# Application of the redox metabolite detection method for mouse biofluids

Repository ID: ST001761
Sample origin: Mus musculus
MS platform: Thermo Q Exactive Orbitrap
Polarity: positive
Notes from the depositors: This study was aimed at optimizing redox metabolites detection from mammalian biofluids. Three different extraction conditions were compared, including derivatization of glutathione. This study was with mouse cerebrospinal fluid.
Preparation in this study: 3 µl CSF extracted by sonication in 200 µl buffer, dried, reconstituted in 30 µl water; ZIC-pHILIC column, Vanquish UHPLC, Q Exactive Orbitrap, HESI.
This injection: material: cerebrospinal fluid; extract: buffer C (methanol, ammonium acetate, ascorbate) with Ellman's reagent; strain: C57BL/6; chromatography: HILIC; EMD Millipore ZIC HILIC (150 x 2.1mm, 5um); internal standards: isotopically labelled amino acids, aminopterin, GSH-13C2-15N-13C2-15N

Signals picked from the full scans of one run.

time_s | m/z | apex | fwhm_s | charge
525 | 302.070 | 1.5e5 | 21 | -
529 | 74.096 | 5.5e6 | 12 | 1
529 | 164.091 | 2.0e5 | 18 | -
531 | 156.077 | 1.2e7 | 10 | 1
531 | 165.088 | 1.0e7 | 18 | -
531 | 118.079 | 1.3e6 | 18 | -
531 | 110.071 | 5.5e5 | 16 | 1
531 | 164.084 | 4.2e5 | 18 | -
532 | 221.003 | 4.0e5 | 9 | -
534 | 219.995 | 4.6e5 | 10 | -
535 | 302.994 | 2.1e5 | 10 | -
535 | 298.039 | 1.8e5 | 12 | -
535 | 281.029 | 1.5e5 | 13 | -
535 | 403.043 | 1.5e5 | 12 | -
537 | 132.077 | 4.3e7 | 15 | 1
537 | 203.052 | 6.6e6 | 10 | 1
537 | 232.042 | 4.3e6 | 34 | 1
537 | 387.070 | 1.8e6 | 12 | 1
537 | 133.080 | 1.7e6 | 15 | 1
537 | 230.027 | 6.2e5 | 24 | 1
537 | 104.070 | 5.3e5 | 51 | -
537 | 244.079 | 4.5e5 | 12 | 1
537 | 418.961 | 4.3e5 | 6 | -
537 | 386.073 | 4.3e5 | 12 | -
537 | 382.114 | 4.2e5 | 15 | -
537 | 133.074 | 3.7e5 | 16 | -
537 | 234.076 | 3.7e5 | 39 | -
537 | 114.066 | 2.4e5 | 15 | -
537 | 233.026 | 2.3e5 | 15 | -
537 | 102.128 | 2.1e5 | 137 | -
537 | 255.145 | 2.0e5 | 12 | -
537 | 274.053 | 1.5e5 | 12 | -
538 | 148.060 | 2.2e6 | 19 | 1
538 | 90.055 | 2.0e6 | 10 | 1
538 | 258.110 | 9.7e5 | 13 | 1
538 | 336.089 | 5.6e5 | 18 | 1
538 | 129.018 | 5.3e5 | 6 | -
538 | 399.012 | 5.2e5 | 21 | 1
538 | 94.062 | 4.0e5 | 13 | -
538 | 162.076 | 3.8e5 | 18 | -
538 | 214.995 | 3.4e5 | 16 | -
538 | 180.086 | 3.4e5 | 19 | -
538 | 144.065 | 1.5e5 | 16 | -
540 | 201.025 | 2.4e5 | 16 | -
540 | 173.056 | 1.8e5 | 22 | -
541 | 199.021 | 2.0e7 | 16 | -
541 | 383.038 | 8.2e6 | 19 | 1
541 | 382.042 | 2.1e6 | 19 | -
541 | 126.022 | 7.7e5 | 6 | -
541 | 333.086 | 4.9e5 | 18 | 1
541 | 210.061 | 4.4e5 | 21 | -
541 | 191.066 | 3.2e5 | 67 | -
541 | 461.016 | 3.1e5 | 18 | -
541 | 240.047 | 2.7e5 | 15 | -
541 | 566.041 | 2.1e5 | 25 | -
541 | 302.047 | 2.1e5 | 16 | -
541 | 166.071 | 1.5e5 | 18 | -
543 | 373.037 | 6.1e5 | 18 | 1
543 | 379.086 | 2.4e5 | 21 | 1
543 | 742.093 | 1.6e5 | 15 | -
544 | 129.018 | 1.3e6 | 6 | 1
544 | 375.052 | 8.6e5 | 18 | 1
546 | 177.039 | 1.1e7 | 15 | 1
546 | 141.018 | 2.8e6 | 10 | 1
546 | 200.024 | 1.4e6 | 15 | -
546 | 194.066 | 1.1e6 | 13 | 1
546 | 372.044 | 5.0e5 | 15 | -
546 | 376.037 | 3.6e5 | 13 | 2
546 | 385.043 | 2.4e5 | 18 | -
546 | 198.097 | 1.5e5 | 34 | -
546 | 111.008 | 1.5e5 | 16 | -
547 | 361.056 | 4.5e6 | 19 | 1
547 | 233.076 | 2.1e6 | 15 | 1
547 | 378.083 | 1.6e6 | 21 | -
547 | 276.998 | 1.6e6 | 19 | -
547 | 360.060 | 1.1e6 | 18 | -
547 | 95.013 | 6.4e5 | 13 | 1
547 | 377.087 | 4.6e5 | 21 | -
547 | 255.016 | 4.6e5 | 13 | -
547 | 435.019 | 4.3e5 | 16 | 1
547 | 368.082 | 4.1e5 | 16 | -
547 | 743.089 | 3.8e5 | 18 | -
547 | 237.006 | 3.8e5 | 16 | -
547 | 144.982 | 3.5e5 | 69 | -
547 | 113.023 | 2.6e5 | 12 | -
547 | 159.029 | 2.4e5 | 13 | -
547 | 129.066 | 2.3e5 | 28 | -
547 | 217.129 | 1.9e5 | 15 | -
549 | 74.096 | 4.7e6 | 15 | -
549 | 284.028 | 8.6e5 | 16 | 2
549 | 135.101 | 7.3e5 | 549 | -
549 | 551.072 | 3.3e5 | 18 | 1
549 | 148.004 | 2.3e5 | 18 | -
549 | 377.028 | 1.7e5 | 21 | -
549 | 85.028 | 1.6e5 | 16 | -
550 | 126.022 | 1.3e6 | 13 | -
550 | 147.123 | 2.3e5 | 18 | -
550 | 372.546 | 1.5e5 | 15 | -
552 | 147.069 | 6.8e5 | 18 | -
552 | 130.044 | 6.0e5 | 10 | -
552 | 147.081 | 5.1e5 | 15 | -
552 | 130.054 | 4.8e5 | 18 | -
552 | 147.068 | 3.6e5 | 10 | -
552 | 130.043 | 3.2e5 | 10 | -
552 | 147.086 | 2.3e5 | 16 | -
552 | 147.028 | 1.9e5 | 18 | -
553 | 567.050 | 5.9e5 | 27 | 1
555 | 147.076 | 1.2e8 | 18 | 1
555 | 130.050 | 1.1e8 | 18 | 1
555 | 148.079 | 6.7e6 | 18 | 1
555 | 131.053 | 5.5e6 | 18 | 1
555 | 84.044 | 4.2e6 | 18 | 1
555 | 101.071 | 1.2e6 | 18 | 1
555 | 148.073 | 9.3e5 | 18 | 1
555 | 171.076 | 8.6e5 | 18 | -
555 | 375.040 | 6.2e5 | 28 | -
555 | 416.067 | 2.1e5 | 21 | 1
555 | 507.126 | 1.4e5 | 13 | -
556 | 114.091 | 7.0e5 | 55 | -
556 | 391.018 | 6.5e5 | 30 | 1
556 | 256.012 | 1.5e5 | 34 | -
558 | 169.058 | 1.7e6 | 7 | 1
558 | 281.061 | 2.6e5 | 34 | 1
559 | 147.125 | 2.1e5 | 13 | -
559 | 130.010 | 2.0e5 | 19 | -
561 | 74.096 | 5.4e6 | 10 | -
561 | 151.048 | 3.2e5 | 12 | -
561 | 146.980 | 1.8e5 | 72 | -
561 | 185.032 | 1.7e5 | 9 | -
562 | 219.995 | 3.2e5 | 16 | -
562 | 152.032 | 1.9e5 | 12 | -
562 | 267.097 | 1.8e5 | 15 | -
562 | 119.085 | 1.7e5 | 609 | -
562 | 263.087 | 1.7e5 | 18 | -
562 | 298.039 | 1.7e5 | 15 | -
562 | 191.040 | 1.5e5 | 12 | -
565 | 221.003 | 4.7e5 | 21 | 1
566 | 74.096 | 4.5e6 | 6 | -
566 | 302.994 | 1.8e5 | 13 | -
568 | 365.105 | 2.1e5 | 15 | 1
568 | 256.092 | 1.5e5 | 13 | -
574 | 180.086 | 5.6e5 | 18 | 1
574 | 144.065 | 2.7e5 | 18 | 1
574 | 214.032 | 1.9e5 | 27 | -
574 | 384.114 | 1.8e5 | 11 | 1
575 | 162.076 | 1.5e6 | 18 | 1
577 | 227.114 | 1.1e6 | 15 | 1
580 | 106.050 | 4.1e5 | 18 | -
581 | 74.096 | 4.8e6 | 38 | -
581 | 154.074 | 1.4e6 | 15 | -
581 | 136.064 | 2.7e5 | 15 | -
581 | 350.071 | 1.4e5 | 20 | 1
586 | 544.457 | 2.3e5 | 97 | -
588 | 139.123 | 3.1e5 | 84 | -
588 | 285.069 | 2.0e5 | 14 | 1
589 | 263.087 | 6.5e5 | 17 | 1
592 | 198.085 | 1.8e5 | 14 | -
592 | 399.144 | 1.5e5 | 17 | 1
594 | 176.103 | 1.5e6 | 16 | 1
594 | 159.076 | 1.4e6 | 16 | 1
594 | 184.073 | 5.6e5 | 16 | 1
594 | 139.055 | 3.9e5 | 14 | -
595 | 321.092 | 1.5e5 | 19 | 1
597 | 602.955 | 1.4e5 | 27 | 1
598 | 598.000 | 6.2e5 | 28 | 1
602 | 156.077 | 1.1e6 | 17 | 1
604 | 241.129 | 1.4e6 | 15 | 1
608 | 276.118 | 3.4e6 | 13 | 1
608 | 212.043 | 8.9e5 | 13 | 1
608 | 114.091 | 5.3e5 | 37 | -
611 | 166.071 | 4.5e6 | 20 | 1
611 | 210.061 | 7.0e5 | 22 | 1
611 | 255.008 | 5.4e5 | 37 | -
611 | 233.026 | 5.2e5 | 17 | 1
611 | 320.108 | 2.1e5 | 13 | 1
617 | 74.096 | 3.1e6 | 13 | -
617 | 232.129 | 3.3e5 | 15 | 1
617 | 236.998 | 2.1e5 | 64 | -
617 | 293.097 | 1.8e5 | 20 | 1
619 | 174.998 | 3.2e5 | 44 | -
619 | 365.105 | 1.5e5 | 28 | -
621 | 156.987 | 1.7e5 | 58 | -
621 | 451.007 | 1.7e5 | 56 | -
624 | 249.045 | 3.6e5 | 15 | 1
626 | 277.139 | 6.1e5 | 13 | 1
632 | 350.071 | 3.1e5 | 31 | 1
632 | 332.061 | 1.8e5 | 20 | -
635 | 390.064 | 2.9e5 | 31 | 1
637 | 142.948 | 2.8e5 | 9 | -
637 | 329.061 | 1.5e5 | 15 | -
639 | 369.053 | 1.4e5 | 13 | -
641 | 142.948 | 3.4e5 | 13 | -
643 | 102.055 | 1.9e5 | 74 | -
650 | 104.107 | 1.6e6 | 15 | -
650 | 233.149 | 2.3e5 | 15 | -
652 | 181.008 | 3.6e5 | 33 | -
654 | 252.992 | 5.7e5 | 26 | 1
654 | 598.000 | 2.2e5 | 26 | 1
656 | 482.997 | 1.4e5 | 20 | 1
659 | 389.080 | 1.9e5 | 20 | -
661 | 391.044 | 2.4e5 | 20 | 1
670 | 291.129 | 1.9e5 | 13 | -
685 | 128.953 | 2.3e5 | 31 | -
700 | 74.096 | 2.2e6 | 9 | -
700 | 114.091 | 4.7e5 | 18 | -
700 | 269.037 | 2.3e5 | 18 | 1
700 | 156.948 | 1.8e5 | 18 | -
702 | 247.056 | 8.7e5 | 15 | 1
702 | 123.040 | 1.9e5 | 554 | -
702 | 602.020 | 1.6e5 | 20 | 1
709 | 74.096 | 2.2e6 | 28 | -
709 | 619.165 | 2.6e5 | 15 | 1
713 | 142.938 | 4.3e5 | 18 | -
713 | 262.887 | 2.4e5 | 15 | -
716 | 164.920 | 2.3e5 | 22 | -
718 | 114.091 | 4.4e5 | 9 | -
720 | 203.150 | 1.6e5 | 20 | -
722 | 162.076 | 2.7e5 | 81 | -
727 | 180.087 | 3.8e5 | 57 | -
731 | 243.965 | 5.8e5 | 22 | 1
733 | 320.001 | 1.7e5 | 24 | -
742 | 74.096 | 2.2e6 | 13 | -
744 | 128.953 | 4.4e5 | 13 | -
755 | 128.953 | 5.3e5 | 11 | -
764 | 189.160 | 9.2e5 | 20 | -
777 | 191.139 | 4.6e5 | 20 | 1
794 | 74.096 | 2.3e6 | 9 | -
801 | 74.096 | 3.1e6 | 13 | -
808 | 74.096 | 2.7e6 | 11 | -
808 | 161.128 | 2.0e5 | 20 | -
812 | 347.071 | 2.3e5 | 20 | 1
814 | 128.953 | 7.0e5 | 13 | -
814 | 114.091 | 5.0e5 | 44 | -
821 | 157.170 | 1.8e5 | 77 | -
827 | 128.953 | 7.0e5 | 33 | -
832 | 114.091 | 4.5e5 | 18 | -
843 | 114.091 | 4.7e5 | 18 | -
846 | 74.096 | 3.0e6 | 12 | -
846 | 147.113 | 2.7e6 | 21 | 1
846 | 130.086 | 1.5e6 | 22 | 1
846 | 137.103 | 2.8e5 | 22 | -
848 | 155.127 | 5.3e5 | 24 | -
848 | 191.077 | 2.2e5 | 22 | -
852 | 414.005 | 2.6e5 | 6 | -
852 | 246.181 | 1.8e5 | 21 | 1
854 | 74.096 | 3.2e6 | 6 | -
857 | 74.096 | 3.1e6 | 9 | -
859 | 114.091 | 4.8e5 | 11 | -
865 | 128.953 | 7.0e5 | 11 | -
866 | 75.100 | 2.2e5 | 81 | -
875 | 114.091 | 5.2e5 | 14 | -
880 | 114.091 | 4.8e5 | 5 | -
881 | 175.119 | 6.9e6 | 14 | 1
889 | 175.119 | 6.8e6 | 12 | -
889 | 185.127 | 4.2e6 | 26 | -
889 | 74.096 | 3.9e6 | 26 | -
889 | 139.123 | 3.1e5 | 32 | -
889 | 414.005 | 2.1e5 | 6 | -
889 | 184.124 | 2.0e5 | 26 | -
889 | 430.000 | 1.8e5 | 21 | 1
896 | 414.005 | 6.2e5 | 6 | -
896 | 147.076 | 5.1e5 | 8 | -
896 | 130.050 | 5.1e5 | 6 | -
896 | 162.076 | 3.8e5 | 6 | -
896 | 165.087 | 2.3e5 | 6 | -
896 | 418.961 | 2.1e5 | 12 | -
899 | 114.091 | 4.9e5 | 29 | -
901 | 128.953 | 6.6e5 | 30 | -
904 | 74.096 | 3.9e6 | 8 | -
907 | 414.005 | 1.5e5 | 8 | -
911 | 74.096 | 3.3e6 | 9 | -
916 | 128.953 | 6.9e5 | 18 | -
920 | 74.096 | 3.1e6 | 18 | -
926 | 114.091 | 4.5e5 | 6 | -
928 | 128.953 | 6.9e5 | 11 | -
935 | 114.091 | 4.7e5 | 12 | -
941 | 74.096 | 3.1e6 | 14 | -
941 | 414.006 | 2.2e5 | 8 | -
944 | 128.953 | 7.2e5 | 15 | -
957 | 139.123 | 3.6e5 | 23 | -
958 | 74.096 | 2.8e6 | 20 | -
958 | 114.091 | 4.8e5 | 23 | -
972 | 74.096 | 2.7e6 | 11 | -
979 | 414.005 | 7.3e5 | 14 | 1
979 | 418.961 | 2.4e5 | 6 | -
988 | 114.091 | 4.6e5 | 23 | -
993 | 74.096 | 2.7e6 | 27 | -
994 | 139.123 | 4.4e5 | 41 | -
997 | 114.091 | 4.5e5 | 6 | -
1000 | 414.005 | 1.3e6 | 8 | 1
1002 | 418.961 | 2.5e5 | 8 | 1
1008 | 114.091 | 4.8e5 | 14 | -
1008 | 139.123 | 4.5e5 | 24 | -
1008 | 440.943 | 2.2e5 | 41 | 1
1009 | 162.076 | 2.2e5 | 6 | -
1017 | 74.096 | 2.6e6 | 12 | -
1021 | 114.091 | 4.9e5 | 14 | -
1026 | 74.096 | 2.5e6 | 17 | -
1026 | 139.123 | 4.6e5 | 20 | -
1029 | 114.091 | 4.7e5 | 20 | -
1046 | 128.953 | 5.9e5 | 33 | -
1049 | 139.123 | 4.2e5 | 11 | -
1056 | 74.096 | 2.5e6 | 32 | -
1058 | 114.091 | 4.6e5 | 17 | -
1064 | 114.091 | 4.7e5 | 8 | -
1068 | 139.123 | 4.8e5 | 14 | -
1068 | 339.264 | 1.5e5 | 180 | -
1071 | 197.017 | 1.5e5 | 175 | -
1073 | 128.953 | 6.1e5 | 12 | -
1077 | 74.096 | 2.7e6 | 18 | -
1077 | 114.091 | 4.5e5 | 6 | -
1079 | 374.903 | 1.6e5 | 223 | -
1085 | 128.953 | 6.5e5 | 11 | -
1091 | 139.123 | 4.9e5 | 21 | -
1092 | 128.953 | 6.9e5 | 8 | -
1095 | 198.001 | 1.8e5 | 219 | -
1098 | 74.096 | 2.8e6 | 27 | -
1098 | 114.091 | 5.0e5 | 26 | -
1103 | 128.953 | 8.3e5 | 11 | -
1106 | 139.123 | 6.3e5 | 11 | -
1106 | 210.196 | 1.8e5 | 187 | 1
1107 | 74.096 | 3.4e6 | 8 | -
1107 | 135.102 | 6.3e5 | 57 | -
1107 | 143.040 | 3.9e5 | 187 | -
1107 | 184.181 | 2.3e5 | 140 | 1
1107 | 111.092 | 1.8e5 | 186 | 1
1113 | 139.123 | 4.4e5 | 9 | -
1118 | 74.096 | 2.1e6 | 14 | -
1126 | 128.953 | 1.2e6 | 20 | -
1129 | 74.096 | 2.4e6 | 11 | -
1129 | 165.087 | 2.6e5 | 44 | -
1132 | 114.091 | 4.8e5 | 20 | -
1133 | 128.953 | 1.8e6 | 8 | -
1135 | 296.926 | 2.0e5 | 116 | -
1136 | 202.921 | 2.3e5 | 63 | -
1138 | 128.953 | 3.1e6 | 5 | -
1139 | 140.971 | 1.8e5 | 98 | -
1142 | 74.096 | 2.7e6 | 33 | -
1144 | 139.123 | 4.4e5 | 51 | -
1144 | 180.964 | 1.7e5 | 83 | -
1159 | 128.953 | 3.7e7 | 9 | -
1160 | 135.101 | 5.8e5 | 32 | -
1166 | 128.960 | 3.6e5 | 29 | -
1169 | 128.949 | 3.1e5 | 38 | -
1171 | 634.819 | 1.5e5 | 47 | -
1172 | 464.882 | 3.6e5 | 33 | -
1174 | 340.881 | 5.3e6 | 33 | 1
1174 | 804.757 | 3.3e5 | 47 | -
1174 | 398.884 | 2.2e5 | 33 | -
1175 | 128.953 | 6.2e7 | 32 | 1
1175 | 380.874 | 3.4e6 | 36 | 1
1175 | 446.845 | 2.7e6 | 38 | 1
1175 | 552.810 | 1.6e6 | 41 | -
1175 | 486.838 | 1.6e6 | 36 | 1
1175 | 314.902 | 8.0e5 | 33 | -
1175 | 658.773 | 7.9e5 | 42 | 1
1175 | 135.101 | 5.7e5 | 19 | -
1175 | 614.809 | 5.6e5 | 44 | 1
1175 | 358.892 | 5.6e5 | 38 | 1
1175 | 592.828 | 5.4e5 | 39 | -
1175 | 698.791 | 3.6e5 | 42 | 1
1175 | 764.737 | 3.5e5 | 44 | -
1175 | 720.774 | 3.3e5 | 47 | -
1175 | 354.894 | 3.1e5 | 38 | -
1175 | 541.819 | 2.9e5 | 45 | -
1175 | 782.774 | 2.7e5 | 42 | 1
1175 | 826.738 | 2.6e5 | 47 | -
1175 | 698.765 | 2.4e5 | 41 | -
1175 | 665.819 | 2.0e5 | 39 | -
1175 | 742.756 | 1.9e5 | 45 | -
1175 | 466.841 | 1.5e5 | 38 | -
1175 | 581.837 | 1.5e5 | 30 | -
1175 | 718.802 | 1.5e5 | 50 | -
1175 | 802.783 | 1.4e5 | 41 | -
1177 | 234.917 | 1.5e7 | 33 | 1
1177 | 274.910 | 1.1e7 | 33 | 1
1177 | 402.882 | 1.1e6 | 35 | 1
1177 | 424.864 | 1.1e6 | 33 | -
1177 | 296.917 | 9.6e5 | 33 | 1
1177 | 530.828 | 6.2e5 | 44 | 1
1177 | 636.792 | 5.8e5 | 47 | -
1177 | 570.846 | 4.0e5 | 35 | 1
1177 | 526.883 | 2.2e5 | 33 | -
1177 | 212.935 | 1.7e5 | 32 | -
1177 | 844.774 | 1.7e5 | 47 | -
1177 | 729.793 | 1.7e5 | 41 | -
1177 | 499.828 | 1.7e5 | 45 | -
1177 | 716.828 | 1.5e5 | 36 | -
1178 | 168.946 | 6.2e6 | 36 | 1
1178 | 318.899 | 1.6e6 | 33 | 1
1178 | 208.938 | 1.4e6 | 33 | -
1178 | 252.928 | 8.9e5 | 36 | 1
1178 | 508.846 | 5.6e5 | 41 | 1
1178 | 654.828 | 3.3e5 | 42 | -
1178 | 605.792 | 2.2e5 | 48 | -
1178 | 548.865 | 1.9e5 | 35 | -
1178 | 234.077 | 1.9e5 | 63 | -
1178 | 603.819 | 1.7e5 | 44 | -
1180 | 128.957 | 5.6e5 | 30 | -
1180 | 822.792 | 1.6e5 | 47 | -
